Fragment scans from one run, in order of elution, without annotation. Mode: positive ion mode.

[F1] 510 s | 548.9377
115.1122:37 117.0910:23 173.1542:53 231.1946:16 233.1747:17 243.1762:16 269.7206:19 298.7382:13 539.9136:98 540.4130:74 540.9178:23 542.3926:37 542.8934:28 548.9304:100

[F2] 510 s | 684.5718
101.0606:5 133.0850:6 177.1081:4 207.1401:4 289.2314:3 327.2061:4 338.1059:5 341.3404:4 415.2467:4 612.4083:4 667.5356:15 667.6049:4 668.5416:16 684.5624:100

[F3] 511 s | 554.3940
116.1141:9 175.1345:15 185.1318:10 214.1582:10 272.1970:11 542.3893:21 542.8938:26 543.3865:16 543.9051:10 550.9062:41 551.4056:100 551.9084:71 552.4094:20 554.3860:37

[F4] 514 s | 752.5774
117.0885:73 175.1334:76 215.1609:37 262.2022:40 327.2203:68 365.1357:100 444.9353:39 679.4415:40 697.7688:50 743.5569:53 744.0461:39 747.6329:39 750.1376:53 750.4896:48

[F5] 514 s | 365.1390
107.8721:2 304.0673:3 365.1358:100

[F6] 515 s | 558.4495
115.0389:20 117.0930:29 175.1477:19 197.1165:19 215.1463:26 225.1725:18 272.8974:25 279.0969:19 377.2169:21 555.3993:26 555.4577:15 556.4301:19 558.4424:100

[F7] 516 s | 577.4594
115.1136:32 116.1248:21 160.1464:22 173.1522:56 214.1542:21 322.2298:22 365.1469:26 568.9345:100 569.4393:69 569.9403:28 570.4468:22 571.4222:58 572.4192:22 575.4181:22

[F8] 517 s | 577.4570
115.1140:20 117.0944:16 173.1546:30 231.1947:20 233.1752:14 243.1772:18 272.1917:17 301.2249:15 568.9344:100 569.4358:68 569.9347:29 571.4115:31 571.9161:42 572.4059:21

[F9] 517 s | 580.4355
115.1119:17 173.1550:18 269.7174:10 270.2204:12 330.2369:11 568.9308:23 569.4354:23 569.9419:15 571.4075:37 571.9142:28 577.4467:66 577.9490:59 578.4485:44 580.4268:100

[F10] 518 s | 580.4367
115.1126:14 173.1548:35 214.1551:12 272.1981:11 298.7404:12 568.9362:53 569.4387:52 569.9384:26 571.4114:22 571.9150:24 572.4133:11 577.4482:100 577.9501:92 578.4470:49

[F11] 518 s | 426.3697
133.0811:84 149.1072:100 182.8933:88 236.9487:76 345.2423:88 366.1554:84 370.7999:88 376.0671:92 383.1051:80

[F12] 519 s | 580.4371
115.1119:21 117.0920:11 173.1543:37 231.1961:12 233.1761:10 269.7190:12 568.9346:53 569.4366:51 569.9400:21 571.4130:25 571.9125:19 577.4469:100 577.9492:100 578.4501:58

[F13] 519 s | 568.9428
115.1115:46 117.0940:36 173.1537:100 175.1329:37 214.1565:29 231.1972:63 233.1738:39 241.2042:21 269.7204:53 272.1976:39 289.2390:28 291.2181:25 298.7398:54 327.7658:40

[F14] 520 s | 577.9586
115.1121:31 117.0914:21 173.1546:45 231.1960:15 233.1774:9 269.7207:13 298.7423:15 327.7609:8 568.9346:100 569.4370:72 569.9391:26 570.4445:11 571.4160:21 571.9145:12

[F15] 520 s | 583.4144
115.1116:4 173.1543:12 214.1573:16 243.1754:6 273.2008:6 571.4151:11 571.9149:11 572.4157:12 572.9160:7 579.9247:62 580.4288:100 580.9301:53 581.4314:24 583.4062:37

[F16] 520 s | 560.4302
115.0774:12 115.1125:44 117.0905:41 173.1542:100 175.1321:28 231.1967:20 233.1775:26 261.2054:11 291.2170:13 337.1159:10 349.2563:11 407.3021:20 465.3447:12 523.3752:19

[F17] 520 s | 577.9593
115.1123:23 117.0913:17 173.1544:43 174.1571:8 231.1958:17 233.1726:11 269.7176:15 270.2206:9 298.7406:18 568.9336:100 569.4358:79 569.9374:29 571.4096:32 571.9135:23

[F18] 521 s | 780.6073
115.1132:17 117.0904:16 118.0977:11 173.1560:14 174.1571:20 203.1296:11 227.2018:23 231.1879:23 233.1725:12 337.1065:29 365.1415:17 772.6165:15 778.6115:12 780.5959:100

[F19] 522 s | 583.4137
173.1542:12 214.1539:17 233.1740:11 243.1767:10 272.1963:8 301.2149:7 571.4139:17 571.9127:20 572.4182:9 572.9113:7 579.9244:73 580.4280:97 580.9294:100 581.4296:38

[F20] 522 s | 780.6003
115.1119:24 117.0956:22 133.0858:11 173.1530:30 174.1557:12 175.1327:11 227.2012:17 231.1966:11 256.2408:14 291.2230:13 337.1051:21 365.1312:18 772.5858:13 780.5939:100

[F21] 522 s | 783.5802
115.1114:11 117.0899:15 173.1525:16 175.1315:21 233.1731:14 251.1852:10 357.2025:10 365.1343:11 772.0770:11 780.5939:74 780.6824:14 781.0943:94 781.5910:100 783.5739:63

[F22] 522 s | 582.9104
115.1136:4 173.1538:9 185.1371:6 214.1569:5 243.1764:6 301.2177:6 301.7162:4 571.4125:13 571.9123:17 572.4151:11 579.9250:100 580.4269:83 580.9262:43 582.9056:48

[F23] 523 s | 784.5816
115.1111:13 117.0908:12 175.1307:15 227.2012:17 231.1981:10 256.2325:11 365.1355:29 780.6006:38 781.0969:47 781.4775:11 781.5921:81 782.0911:62 782.5904:14 783.0672:100

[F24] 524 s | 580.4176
115.1123:53 173.1538:100 174.1556:28 175.1343:26 185.1336:51 214.1562:91 231.1945:36 232.2021:25 233.1762:27 243.1735:34 272.1937:25 301.2159:23 571.8997:28 580.4208:25

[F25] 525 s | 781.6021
108.0836:60 115.1149:58 117.0926:100 133.0850:56 173.1543:86 175.1345:94 176.1366:60 231.1951:96 233.1736:61 270.7179:42 365.1331:79 775.5317:43 778.6441:42 780.0839:42

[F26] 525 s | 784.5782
115.1099:19 117.0919:10 173.1533:20 233.1703:10 365.1353:21 772.6050:9 773.0768:8 773.5766:8 780.5897:28 781.0951:45 781.5959:54 782.0947:29 782.5834:14 783.0744:100

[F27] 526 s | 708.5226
117.0897:13 147.1209:13 327.0755:20 365.1339:26 383.1416:35 384.1481:15 439.2043:57 440.2032:17 495.2655:34 496.2765:16 607.3911:19 663.4529:100 664.4592:29 708.5123:43

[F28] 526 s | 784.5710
115.1124:9 117.0915:19 118.0926:13 173.1548:28 233.1725:15 365.1333:27 366.1348:10 780.5974:44 781.0195:10 781.0934:84 781.5923:100 782.0880:46 782.5830:43 784.5663:71

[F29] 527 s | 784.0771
115.1117:15 117.0913:21 157.1246:14 173.1533:17 175.1346:20 231.1951:14 365.1349:30 366.1371:19 780.5917:55 781.0908:100 781.5900:96 781.6758:14 782.0896:50 784.0671:82

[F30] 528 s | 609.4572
115.1109:18 117.0902:20 173.1544:20 175.1343:19 298.7432:15 356.7850:28 597.9532:31 598.4515:18 598.9618:16 600.4269:26 606.4718:100 606.9688:87 607.4708:74 609.4496:94

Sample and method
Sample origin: Homo sapiens
MS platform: maXis
Preparation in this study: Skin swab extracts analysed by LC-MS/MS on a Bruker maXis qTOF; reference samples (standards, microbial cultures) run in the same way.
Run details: material: skin swab
Study: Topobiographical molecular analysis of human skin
